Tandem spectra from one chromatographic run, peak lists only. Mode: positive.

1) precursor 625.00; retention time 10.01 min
{531.3506/100;548.2948/43;575.3765/42;105.0703/42;415.3031/40;279.0945/39;201.0469/38;570.3083/38;98.9621/37;227.2006/34;84.9604/34;592.3216/32;526.2814/31;319.2252/30;614.3328/25;548.7969/24;570.8091/24;324.3273/21;339.1584/21;532.3544/20;592.8237/20;100.0762/20;504.2686/19;614.8362/19;487.3240/17;100.9577/17;371.1635/16;321.2404/16;301.0761/16;526.7839/15;124.0873/14;576.3819/12;593.3250/12;571.3105/12;124.9650/11;504.7723/11}

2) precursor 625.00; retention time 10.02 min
{531.3504/100;575.3777/77;570.3090/60;592.3222/54;98.9621/53;279.0939/53;415.3036/51;548.2956/48;105.0701/45;227.2009/45;614.3345/44;84.9601/43;201.0466/42;526.2825/37;319.2252/36;570.8101/35;339.1590/34;548.7977/32;592.8221/32;614.8344/30;371.1646/26;100.0759/25;576.3803/22;532.3552/22;301.0757/19;100.9573/19;321.2403/18;526.7844/18;504.2699/17;124.0877/16;571.3124/15;124.9644/14;69.9937/13;615.3361/13;593.3231/13;229.1417/13}

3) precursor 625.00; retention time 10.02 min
{575.3770/100;531.3517/75;279.0937/60;105.0705/56;201.0466/56;415.3036/56;592.3209/56;98.9620/54;570.3081/54;614.3339/51;548.2969/50;227.2013/48;84.9603/48;339.1580/42;592.8223/41;371.1651/39;319.2245/38;614.8370/36;570.8090/32;548.7971/29;100.0762/29;526.2819/28;619.4020/26;576.3810/24;301.0750/21;532.3556/19;593.3242/18;100.9575/18;69.9948/17;333.1413/17;124.9651/17;321.2388/17;124.0873/15;526.7826/14;571.3096/14;615.3359/13}

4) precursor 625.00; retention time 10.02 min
{575.3770/100;339.1586/56;592.3234/52;279.0942/51;614.3336/50;98.9616/49;371.1643/47;570.3085/45;531.3506/45;619.4037/44;227.2008/44;105.0702/43;415.3031/43;201.0470/43;84.9599/40;319.2245/38;614.8371/35;592.8225/32;576.3815/32;100.0760/29;548.2950/29;570.8116/29;301.0764/27;100.9575/21;526.2811/20;333.1426/17;124.9649/17;124.0872/16;548.7949/16;321.2406/15;593.3288/15;459.3303/15;229.1425/14;365.1464/13;620.4078/13;69.9945/13}

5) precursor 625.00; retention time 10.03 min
{575.3769/100;619.4025/61;371.1636/59;98.9621/56;339.1578/53;279.0941/51;201.0468/51;614.3343/51;84.9599/48;227.2004/45;592.3207/38;105.0700/37;570.3089/36;319.2248/36;415.3041/34;100.0765/31;614.8354/30;576.3791/26;592.8220/26;531.3527/26;301.0773/23;100.9576/21;620.4062/21;548.2953/21;570.8102/20;459.3297/20;333.1416/20;321.2402/17;124.9649/17;124.0872/17;229.1411/15;365.1448/15;548.7950/13;615.3362/13;424.1457/13;526.2821/13}

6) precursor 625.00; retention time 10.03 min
{619.4032/100;575.3776/97;371.1629/95;339.1578/76;279.0933/74;98.9620/72;201.0471/67;227.2007/58;84.9597/56;319.2247/48;614.3320/40;100.0760/38;301.0768/37;105.0705/37;459.3291/36;592.3204/35;620.4067/28;415.3016/27;570.3083/27;592.8231/27;614.8360/26;124.0875/26;576.3812/26;365.1454/25;100.9571/25;333.1404/24;69.9950/23;321.2390/23;124.9652/21;424.1445/18;548.2965/17;229.1411/16;570.8087/16;531.3508/16;372.1657/15;406.1719/13}

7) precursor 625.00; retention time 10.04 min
{371.1631/100;619.4028/90;339.1580/68;279.0932/61;98.9617/57;575.3773/53;201.0470/49;84.9599/45;227.2008/44;459.3297/42;319.2241/34;100.0760/32;614.3337/28;620.4062/28;301.0758/25;365.1467/24;105.0706/23;333.1407/22;415.3041/20;100.9571/20;124.9653/19;592.3235/18;321.2417/18;124.0873/17;576.3811/17;424.1467/17;69.9935/16;372.1667/15;614.8348/15;406.1725/14;229.1419/12;570.3066/12;592.8234/12;280.0967/12;327.2502/11;340.1628/10}

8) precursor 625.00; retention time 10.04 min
{371.1623/100;619.4026/84;339.1577/66;98.9620/57;279.0942/55;201.0466/49;84.9601/48;459.3296/48;227.2013/43;319.2246/35;365.1461/33;100.0759/31;575.3769/31;620.4057/27;333.1420/25;301.0756/23;424.1452/22;100.9573/20;124.0870/19;69.9942/17;321.2390/17;372.1656/17;124.9646/16;406.1728/15;229.1411/15;614.3326/15;105.0698/14;415.3046/14;592.3194/10;614.8344/10;91.0542/10;390.1961/10;280.0972/10;576.3807/10;340.1611/9;142.9400/8}

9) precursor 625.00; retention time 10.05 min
{371.1633/100;619.4033/59;279.0940/58;201.0467/48;339.1585/47;98.9615/45;459.3291/39;84.9599/36;227.2010/29;319.2247/28;365.1459/28;100.0760/27;301.0759/24;424.1460/21;100.9578/20;620.4056/18;372.1680/18;124.0874/17;333.1411/17;406.1734/16;124.9650/15;575.3782/13;321.2381/13;69.9932/12;280.0965/11;229.1410/10;105.0708/9;91.0542/9;415.3013/8;460.3341/8;426.1414/8;503.3553/8;390.1947/8;95.0859/7;614.3341/7;335.2180/6}

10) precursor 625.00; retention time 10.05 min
{371.1632/100;98.9620/42;339.1584/39;279.0941/37;201.0468/37;619.4030/35;459.3294/32;84.9598/30;365.1464/29;227.2005/28;319.2245/24;100.0765/22;424.1460/20;301.0764/16;372.1672/15;100.9573/14;406.1714/14;333.1422/13;69.9941/13;321.2390/12;124.9654/12;124.0881/12;620.4080/10;503.3549/10;229.1425/10;426.1420/9;390.1958/8;280.0977/7;460.3299/7;105.0696/7;483.3708/7;317.2097/6;95.0853/6;429.3171/6;91.0544/6;575.3752/6}

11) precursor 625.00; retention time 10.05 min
{371.1631/100;279.0937/39;98.9619/37;201.0471/37;339.1588/33;84.9602/28;365.1462/27;227.2010/24;459.3298/22;100.0759/21;619.4018/20;319.2240/19;424.1444/19;301.0750/17;372.1661/17;406.1738/15;503.3551/14;100.9577/13;124.0863/13;333.1414/13;124.9649/12;321.2395/11;69.9939/10;229.1402/8;390.1968/8;426.1382/8;280.0966/8;483.3694/6;91.0539/6;333.2028/6;373.1635/6;433.2586/6;335.2184/6;620.4093/6;460.3364/6;337.2332/6}

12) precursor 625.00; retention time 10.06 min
{371.1632/100;98.9619/37;279.0940/37;201.0469/32;84.9602/29;365.1455/28;339.1586/27;100.0762/20;319.2245/19;424.1440/19;503.3545/19;227.2004/19;372.1667/18;459.3299/16;301.0758/14;100.9574/14;406.1721/13;69.9944/12;619.4042/12;124.0873/11;124.9646/10;321.2395/9;390.1953/9;426.1408/8;333.1415/8;91.0545/7;229.1402/7;280.0969/6;95.0857/6;589.1993/6;335.2187/6;373.1627/6;131.0853/6;366.1503/5;504.3586/5;433.2579/5}

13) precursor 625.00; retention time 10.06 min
{371.1635/100;279.0936/38;98.9616/32;201.0469/31;365.1469/28;84.9598/26;503.3553/21;100.0759/20;424.1459/19;339.1582/17;319.2233/17;372.1653/17;227.2008/17;301.0765/16;406.1727/14;100.9581/12;124.0875/11;124.9651/11;459.3307/10;426.1438/10;69.9939/9;321.2414/9;229.1420/9;390.1942/9;91.0547/8;589.1989/7;333.1420/7;280.0953/6;373.1615/6;131.0860/6;425.1490/6;504.3539/5;95.0867/5;473.3461/5;443.2424/5;81.0701/5}

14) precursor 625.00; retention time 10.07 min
{371.1630/100;279.0942/35;98.9616/33;201.0467/32;365.1466/28;84.9598/26;503.3562/23;100.0758/19;424.1462/18;372.1664/18;319.2252/18;227.2015/16;301.0747/13;406.1714/13;339.1564/12;100.9573/12;124.9655/12;124.0872/11;69.9935/10;426.1410/9;229.1414/9;459.3280/9;390.1954/8;321.2398/8;91.0541/8;527.2621/7;131.0856/6;589.1993/6;547.3848/5;387.1363/5;280.0977/5;373.1610/5;504.3582/5;95.0845/5;443.2406/5;109.1024/5}

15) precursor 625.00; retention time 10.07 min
{371.1632/100;98.9616/36;279.0940/33;365.1460/28;201.0473/28;84.9601/27;503.3550/22;100.0759/20;424.1453/19;319.2248/18;372.1665/18;301.0759/14;124.0876/14;406.1726/14;100.9576/13;339.1588/12;124.9654/12;227.2006/12;547.3832/11;69.9940/10;321.2390/10;527.2621/9;91.0544/8;229.1413/8;426.1431/8;390.1937/8;589.1995/7;459.3293/7;335.2182/6;473.3441/6;131.0856/6;95.0858/5;280.0977/5;317.2089/5;429.3193/5;373.1599/5}

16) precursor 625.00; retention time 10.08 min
{371.1628/100;279.0946/37;98.9620/37;201.0474/35;365.1462/29;84.9602/28;503.3550/20;100.0757/19;424.1460/19;372.1681/18;319.2239/18;547.3829/15;301.0762/15;406.1713/13;100.9574/13;124.0871/12;227.2015/12;124.9651/11;339.1596/11;527.2643/11;69.9938/11;229.1428/9;321.2388/9;426.1444/8;373.1631/8;91.0546/8;589.1958/7;390.1942/7;95.0863/6;280.0959/6;131.0864/6;335.2207/6;366.1504/5;429.3190/5;459.3303/5;477.2812/5}

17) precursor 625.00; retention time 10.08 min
{371.1633/100;279.0942/40;98.9622/39;201.0470/38;365.1461/28;84.9603/28;100.0762/22;547.3824/20;424.1463/19;372.1668/18;301.0764/17;319.2261/17;100.9576/15;124.0878/14;527.2609/14;503.3561/14;124.9651/13;406.1739/12;227.2010/10;69.9939/10;321.2404/10;229.1423/9;339.1610/9;426.1405/9;280.0986/8;390.1948/7;91.0543/7;477.2851/6;373.1615/6;459.3300/6;317.2094/6;131.0877/5;548.3833/5;333.2062/5;429.3176/5;95.0853/5}

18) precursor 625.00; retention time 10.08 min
{371.1629/100;98.9616/42;279.0941/41;201.0473/36;84.9598/29;365.1459/27;547.3830/24;100.0758/23;372.1658/19;319.2246/19;424.1451/16;301.0760/15;100.9576/15;124.0868/15;124.9653/14;527.2618/14;69.9938/13;406.1725/12;503.3569/11;321.2399/10;229.1403/9;91.0551/9;95.0868/9;390.1952/8;227.2005/7;591.4065/7;426.1401/7;373.1661/7;339.1591/7;477.2831/7;280.0981/6;133.0863/6;335.2172/6;459.3336/6;548.3820/6;528.2651/6}

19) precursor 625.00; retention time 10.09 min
{371.1634/100;98.9622/46;279.0943/42;201.0471/36;84.9599/35;365.1455/28;100.0761/25;547.3820/23;319.2251/21;424.1469/18;301.0764/18;527.2628/18;100.9570/16;124.0866/16;124.9642/16;372.1661/15;591.4049/14;406.1720/12;69.9943/12;321.2380/10;229.1418/10;477.2828/10;280.1000/8;503.3546/8;227.2017/8;91.0539/7;429.3188/7;373.1637/6;426.1398/6;548.3856/6;390.1950/6;528.2646/6;333.2040/6;592.4117/6;81.0707/5;335.2204/5}

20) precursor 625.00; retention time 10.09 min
{371.1627/100;98.9620/48;279.0943/47;201.0469/40;84.9598/38;365.1452/27;100.0758/26;527.2621/24;547.3804/20;301.0762/20;591.4080/20;124.0879/19;319.2244/18;372.1653/17;424.1455/17;100.9570/15;69.9931/14;124.9636/13;321.2381/12;406.1727/12;229.1412/11;280.0971/9;390.1942/9;477.2832/8;91.0544/8;429.3197/7;333.2031/7;528.2656/7;335.2186/7;95.0856/7;227.2021/6;387.1409/6;327.2285/6;517.3709/6;373.1613/6;426.1372/6}

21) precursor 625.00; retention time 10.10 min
{371.1630/100;98.9617/53;279.0939/47;201.0469/45;84.9599/40;365.1461/29;527.2621/29;100.0761/27;319.2242/23;301.0761/21;100.9574/21;591.4080/20;372.1657/20;124.9654/18;124.0872/17;424.1457/16;547.3818/16;229.1413/13;69.9946/13;321.2396/12;406.1724/11;335.2184/11;477.2825/10;280.0956/9;95.0867/9;327.2301/9;426.1415/8;373.1631/7;528.2620/7;443.2108/7;91.0538/7;98.9851/6;390.1942/6;592.4117/6;93.0702/6;227.2010/6}

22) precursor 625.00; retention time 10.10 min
{371.1633/100;98.9619/57;279.0939/47;201.0470/44;84.9602/41;527.2628/33;365.1463/31;100.0760/30;591.4075/23;319.2242/22;301.0762/22;372.1668/20;100.9576/19;124.0874/19;124.9642/17;424.1455/16;69.9942/16;229.1417/13;477.2828/12;547.3814/12;406.1733/11;98.9844/10;91.0545/9;95.0858/9;528.2661/9;280.0965/8;429.3200/8;335.2195/8;317.1741/8;70.9919/7;592.4099/7;317.2079/7;327.2297/7;321.2361/7;337.2330/7;390.1933/7}

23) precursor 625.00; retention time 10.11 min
{371.1633/100;98.9623/58;279.0940/49;527.2616/42;201.0461/41;84.9599/39;365.1450/30;100.0756/30;319.2242/26;591.4064/25;124.0877/22;301.0749/22;100.9576/20;124.9647/17;69.9938/16;372.1676/16;424.1444/16;229.1417/13;528.2637/12;321.2390/11;406.1722/10;91.0545/10;547.3835/9;280.0981/9;98.9834/8;335.2202/8;429.3218/8;477.2821/8;561.3996/7;366.1492/7;109.1015/7;341.2665/7;592.4137/7;390.1944/7;443.2012/6;521.3083/6}

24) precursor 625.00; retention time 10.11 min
{371.1635/100;98.9618/57;279.0932/57;527.2617/51;201.0465/48;84.9600/39;365.1466/29;100.0759/27;301.0757/25;319.2238/23;100.9574/20;372.1684/19;124.9645/18;591.4078/18;69.9937/16;124.0869/16;424.1456/15;229.1418/14;528.2660/13;443.2050/12;406.1728/12;317.2047/11;98.9848/10;321.2390/10;95.0861/9;280.0962/9;91.0549/8;426.1402/8;341.2661/8;335.2184/8;429.3185/7;317.1801/7;473.3470/7;477.2836/7;289.1568/7;390.1953/7}

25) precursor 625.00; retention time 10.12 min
{371.1632/100;98.9615/55;527.2625/52;279.0935/50;201.0463/44;84.9597/43;365.1456/29;100.0763/28;319.2232/25;100.9574/23;301.0761/21;124.0878/20;443.2068/19;372.1663/17;124.9641/16;424.1444/15;591.4077/15;69.9936/14;528.2648/14;317.1822/13;98.9842/12;341.2672/12;321.2392/11;229.1475/10;406.1733/10;91.0552/9;95.0855/8;280.0984/8;390.1950/7;561.3990/7;229.1363/7;473.3435/7;521.3071/7;333.2031/7;335.2184/6;109.1005/6}

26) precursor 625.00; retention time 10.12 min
{371.1625/100;279.0937/55;98.9618/55;527.2620/50;201.0467/46;84.9598/38;365.1463/31;100.0758/29;301.0757/24;100.9569/24;319.2244/23;443.2047/21;372.1667/20;124.0871/18;124.9652/17;69.9943/17;229.1425/15;424.1446/14;98.9850/14;321.2384/13;528.2644/13;341.2662/12;317.1817/12;406.1741/10;591.4091/10;280.0987/10;91.0539/9;521.3083/8;317.2058/8;473.3423/8;95.0858/8;335.2205/8;429.3188/7;70.9912/7;333.2037/7;426.1396/7}

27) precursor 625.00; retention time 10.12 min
{371.1628/100;98.9619/62;279.0940/51;201.0467/48;527.2614/46;84.9600/41;100.0757/32;365.1448/28;319.2245/27;443.2062/24;100.9570/22;301.0758/21;124.9648/19;124.0872/18;69.9941/17;372.1644/16;341.2676/15;424.1487/15;528.2645/13;229.1418/13;95.0854/10;473.3464/9;321.2400/9;521.3067/9;426.1417/9;98.9838/9;406.1714/9;280.0989/8;335.2183/8;337.2339/8;99.9695/7;126.9604/7;333.2033/7;373.1637/7;81.0709/6;317.2039/6}

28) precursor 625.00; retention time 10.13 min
{371.1630/100;98.9619/59;201.0473/53;279.0938/53;527.2610/44;84.9602/38;100.0761/33;365.1463/32;443.2052/27;301.0756/25;100.9580/24;319.2243/22;124.0872/20;372.1660/19;124.9645/16;69.9936/15;341.2650/15;424.1449/15;229.1422/14;528.2660/11;280.0973/11;98.9836/10;95.0859/9;521.3080/9;321.2354/9;91.0548/9;317.2069/9;473.3414/8;406.1715/8;335.2186/7;386.3792/7;109.1019/7;133.0871/7;311.2533/7;419.2795/7;366.1492/6}

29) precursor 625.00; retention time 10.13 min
{371.1634/100;98.9615/58;279.0941/55;201.0466/49;84.9601/38;527.2623/37;365.1463/31;100.0759/30;443.2055/26;124.0882/26;301.0762/25;100.9571/24;319.2241/23;341.2669/21;124.9658/19;69.9939/17;372.1671/17;424.1461/15;229.1412/13;375.2517/11;321.2390/11;95.0861/11;521.3062/10;528.2635/10;311.2561/9;91.0549/9;98.9850/9;317.2096/8;280.0984/8;406.1734/8;419.2787/8;473.3457/8;148.0871/8;70.9923/8;335.2183/7;333.2057/7}

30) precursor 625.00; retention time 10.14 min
{371.1635/100;98.9618/61;279.0939/55;201.0471/52;84.9603/41;527.2605/36;100.0768/34;365.1461/32;443.2068/29;301.0757/25;100.9577/24;341.2661/21;124.9652/20;319.2234/20;124.0872/20;372.1662/17;69.9939/14;229.1426/13;424.1456/12;528.2648/10;321.2389/10;91.0550/10;375.2507/9;517.3743/9;133.1025/9;280.0968/8;521.3117/8;473.3458/8;406.1736/8;131.0847/8;317.2057/8;335.2177/8;419.2752/7;95.0856/7;386.3789/7;333.2050/7}

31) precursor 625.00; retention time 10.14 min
{371.1637/100;98.9619/62;279.0946/50;201.0469/43;84.9602/40;527.2631/34;100.0763/32;365.1470/32;443.2070/31;319.2236/24;301.0757/24;100.9568/22;341.2657/22;124.0867/21;124.9649/21;372.1666/18;69.9934/14;375.2514/13;321.2385/13;424.1457/12;229.1425/11;528.2668/11;91.0543/10;311.2568/9;95.0858/9;386.3786/9;133.1001/9;317.2057/8;126.9623/8;333.2041/8;70.9924/8;280.0969/8;109.1017/8;521.3075/8;444.2113/7;419.2760/7}

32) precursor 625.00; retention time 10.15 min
{371.1632/100;98.9619/66;201.0469/63;279.0940/62;84.9601/43;100.0761/39;527.2619/38;443.2051/33;365.1453/32;319.2242/29;100.9571/28;301.0772/27;341.2652/25;124.0870/23;124.9641/18;372.1664/17;424.1446/16;69.9936/15;229.1415/14;375.2514/14;321.2421/12;91.0548/12;280.0970/11;528.2646/10;406.1714/10;95.0862/10;133.1018/10;539.4058/9;311.2549/9;335.2174/8;109.1022/8;517.3715/8;337.2348/8;148.0871/8;473.3433/7;173.1328/7}

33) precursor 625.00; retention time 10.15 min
{371.1635/100;98.9619/70;279.0941/66;201.0467/55;84.9602/51;527.2628/41;100.0764/38;365.1457/33;443.2071/30;319.2245/28;301.0755/27;100.9569/25;341.2654/25;124.0874/23;124.9657/21;372.1667/19;69.9943/18;375.2502/16;229.1413/15;424.1457/13;280.0979/11;528.2656/11;91.0537/10;95.0867/10;311.2553/10;126.9606/9;335.2205/9;148.0871/9;321.2433/9;70.9915/8;242.2489/8;173.1338/8;419.2753/8;81.0710/8;406.1719/8;133.0999/8}

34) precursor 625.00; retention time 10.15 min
{371.1631/100;98.9616/66;279.0940/61;201.0471/59;84.9596/39;100.0761/37;527.2628/34;319.2243/32;365.1455/30;100.9574/27;443.2049/26;341.2667/24;124.0875/24;301.0758/23;124.9646/19;372.1667/18;69.9943/18;375.2508/16;229.1415/14;321.2410/12;424.1453/12;280.0972/11;91.0551/10;406.1759/10;242.2475/10;528.2640/10;95.0863/9;333.2066/9;419.2744/8;335.2191/8;133.0990/8;561.3965/8;311.2554/8;126.9596/7;109.1019/7;463.3018/7}

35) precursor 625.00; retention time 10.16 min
{371.1633/100;98.9621/64;279.0942/54;201.0471/51;84.9602/44;100.0767/36;365.1462/33;527.2628/31;319.2242/28;100.9576/28;301.0758/28;124.0882/23;341.2667/21;443.2058/20;124.9657/19;375.2507/19;372.1660/17;69.9938/16;424.1467/14;229.1406/14;91.0550/12;280.0978/10;242.2494/10;321.2383/9;561.3996/9;311.2562/9;148.0878/8;463.3057/8;99.9695/8;335.2192/8;109.1000/7;406.1720/7;528.2620/7;565.3345/7;349.1729/7;93.0707/7}

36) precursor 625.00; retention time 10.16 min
{371.1630/100;98.9617/61;279.0938/51;201.0461/47;84.9598/45;100.0761/36;365.1469/29;527.2613/27;100.9573/25;341.2667/25;301.0758/22;319.2238/22;124.9648/20;124.0870/20;372.1663/19;229.1420/18;375.2502/17;69.9939/17;443.2047/16;424.1454/12;419.2750/10;242.2486/10;528.2647/10;321.2375/10;335.2171/10;91.0545/9;280.0966/9;333.2049/8;99.9688/8;463.3011/8;95.0848/8;605.4225/7;373.1660/7;148.0866/7;278.2509/7;355.2822/7}

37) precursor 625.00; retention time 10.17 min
{371.1631/100;98.9619/67;279.0938/57;201.0466/50;84.9599/41;365.1464/36;100.0760/35;527.2616/26;100.9573/23;319.2251/23;124.0879/21;301.0743/21;341.2654/20;124.9644/19;375.2503/19;372.1663/17;69.9942/17;443.2069/14;321.2371/13;229.1419/13;419.2757/12;242.2480/12;424.1464/10;280.0980/9;335.2195/9;528.2645/8;70.9915/8;95.0856/8;91.0546/8;463.3029/8;99.9698/7;473.3435/7;337.2343/7;366.1515/7;383.1179/7;561.3934/6}

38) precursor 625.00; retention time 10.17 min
{371.1633/100;98.9617/59;279.0944/58;201.0466/52;84.9602/43;100.0757/32;365.1463/30;319.2236/24;301.0765/24;100.9571/23;341.2658/19;69.9945/19;527.2608/19;372.1669/18;375.2511/18;124.9645/18;124.0866/18;419.2761/17;424.1455/11;229.1407/11;443.2074/11;355.2819/10;321.2407/10;327.0804/9;91.0539/9;463.3034/9;280.0970/8;126.9606/8;242.2482/8;335.2173/8;406.1720/8;507.3296/7;70.9914/7;605.4249/7;148.0878/7;561.3993/7}

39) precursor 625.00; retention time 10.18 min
{371.1636/100;98.9619/60;279.0938/53;201.0470/50;84.9599/40;100.0758/35;365.1456/29;319.2243/28;100.9575/25;372.1672/21;301.0750/20;124.0870/20;527.2619/20;341.2667/18;419.2767/18;69.9941/18;124.9643/18;355.2819/14;375.2496/14;229.1417/12;91.0549/11;424.1437/11;126.9597/10;280.0955/9;321.2367/9;463.3023/9;327.0767/8;406.1728/7;335.2190/7;70.9915/7;242.2484/7;615.3162/7;426.1398/7;420.2819/7;95.0852/6;99.9676/6}

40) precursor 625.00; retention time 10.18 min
{371.1636/100;98.9618/67;201.0471/54;279.0938/50;84.9600/43;100.0760/34;365.1466/33;319.2245/25;100.9575/24;419.2772/23;301.0746/21;124.9646/20;372.1679/18;527.2617/17;124.0870/17;69.9937/17;341.2669/16;375.2511/14;355.2815/14;229.1426/13;327.0786/12;321.2396/12;424.1447/10;335.2212/9;280.0968/9;91.0547/9;507.3285/9;463.3020/8;443.2392/8;126.9605/8;373.1636/8;406.1734/8;420.2811/7;99.9686/7;109.1000/7;70.9907/7}

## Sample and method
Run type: pooled QC
Method: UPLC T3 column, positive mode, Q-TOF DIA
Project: CoverCrop RootExudates LCMS/MS DIA
